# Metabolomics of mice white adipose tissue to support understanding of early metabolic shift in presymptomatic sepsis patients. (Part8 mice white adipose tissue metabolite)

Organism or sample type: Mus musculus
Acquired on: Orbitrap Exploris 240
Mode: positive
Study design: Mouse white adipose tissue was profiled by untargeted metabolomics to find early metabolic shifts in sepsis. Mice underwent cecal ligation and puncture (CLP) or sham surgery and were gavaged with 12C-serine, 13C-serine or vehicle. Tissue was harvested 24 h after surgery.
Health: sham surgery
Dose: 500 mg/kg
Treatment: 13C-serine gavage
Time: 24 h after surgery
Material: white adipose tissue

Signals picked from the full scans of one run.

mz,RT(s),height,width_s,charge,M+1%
733.085,417,1.7e6,3,3,123
626.596,418,2.3e6,3,-,-
279.170,419,3.3e6,3,1,18
763.402,420,2.2e7,3,1,5
763.326,420,2.0e7,3,1,5
826.935,420,2.0e7,3,1,5
763.479,420,1.9e7,3,1,5
826.852,420,1.8e7,3,1,5
763.250,420,1.7e7,3,1,5
763.556,420,1.4e7,3,1,6
763.173,420,1.4e7,3,1,10
763.633,420,1.2e7,3,1,5
708.875,420,1.1e7,3,-,-
708.946,420,1.1e7,3,-,-
709.017,420,1.1e7,3,-,-
708.804,420,9.9e6,3,-,-
902.110,420,9.6e6,3,-,-
901.928,420,9.2e6,3,1,8
708.732,420,7.5e6,3,2,45
763.097,420,7.3e6,3,1,18
827.268,420,6.9e6,3,1,9
709.089,420,6.4e6,3,-,-
709.161,420,5.7e6,3,-,-
763.786,420,5.4e6,3,1,20
344.255,420,5.1e6,3,1,19
708.661,420,3.5e6,3,-,-
901.656,420,3.4e6,3,1,48
767.550,420,3.4e6,3,-,-
709.303,420,3.2e6,3,1,24
763.863,420,3.0e6,3,1,69
661.817,420,2.9e6,3,-,-
661.683,420,2.6e6,3,-,-
767.396,420,2.6e6,3,-,-
763.021,420,2.6e6,3,1,52
763.942,420,2.5e6,3,-,-
661.750,420,2.4e6,4,-,-
826.521,420,2.4e6,3,1,83
831.263,420,2.3e6,3,3,77
709.375,420,2.3e6,3,1,55
767.626,420,2.3e6,3,-,-
661.616,420,2.3e6,3,-,-
902.474,420,2.1e6,3,1,20
366.237,420,2.1e6,3,-,-
712.725,420,2.0e6,3,-,-
712.797,420,1.9e6,3,1,16
767.781,420,1.9e6,3,-,-
506.296,420,1.8e6,3,2,57
826.769,421,1.8e7,3,3,84
902.019,421,1.3e7,3,1,3
826.686,421,1.2e7,3,3,147
827.185,421,1.1e7,3,1,6
901.837,421,9.1e6,3,-,-
763.709,421,7.6e6,3,1,11
826.603,421,7.3e6,3,1,22
902.201,421,7.2e6,3,1,5
901.747,421,6.6e6,3,1,13
902.292,421,5.0e6,3,1,9
902.383,421,3.8e6,3,-,-
767.473,421,3.4e6,3,-,-
767.704,421,2.8e6,3,-,-
764.940,421,2.8e6,3,-,-
831.428,421,2.8e6,3,-,-
831.345,421,2.7e6,3,-,-
828.683,421,2.4e6,3,-,-
376.224,421,2.0e6,5,1,27
352.166,421,1.9e6,3,-,-
902.566,421,1.8e6,3,-,-
202.078,421,1.8e6,11,-,-
767.320,421,1.7e6,3,-,-
277.158,423,4.6e6,3,-,-
378.239,424,2.0e6,3,1,22
259.202,426,1.1e7,3,1,14
540.304,426,1.8e6,3,2,63
770.427,426,1.7e6,3,1,11
241.204,427,1.9e6,3,2,31
352.160,429,2.1e7,3,1,15
275.113,429,1.1e7,3,1,12
357.116,429,3.7e6,3,1,14
159.065,429,2.3e6,4,1,7
209.201,431,5.9e6,3,1,15
378.239,431,1.9e6,3,-,-
392.255,432,2.2e6,3,1,20
251.185,433,2.7e6,5,1,14
218.211,433,4.1e6,3,1,12
293.186,434,8.5e6,3,1,17
183.078,435,5.1e6,3,1,7
155.047,435,2.0e6,3,-,-
161.096,437,3.9e6,3,-,-
225.043,437,1.8e6,3,-,-
231.207,437,1.7e6,3,-,-
367.238,438,2.2e6,3,-,-
163.133,439,1.7e7,3,1,9
107.070,439,7.0e6,3,-,-
89.060,439,5.0e6,3,-,-
172.133,439,1.8e6,3,-,-
227.125,439,1.8e6,3,-,-
101.096,439,1.7e6,3,-,-
200.074,442,3.4e6,3,-,-
171.149,443,2.7e7,3,1,9
200.165,443,5.4e6,3,-,-
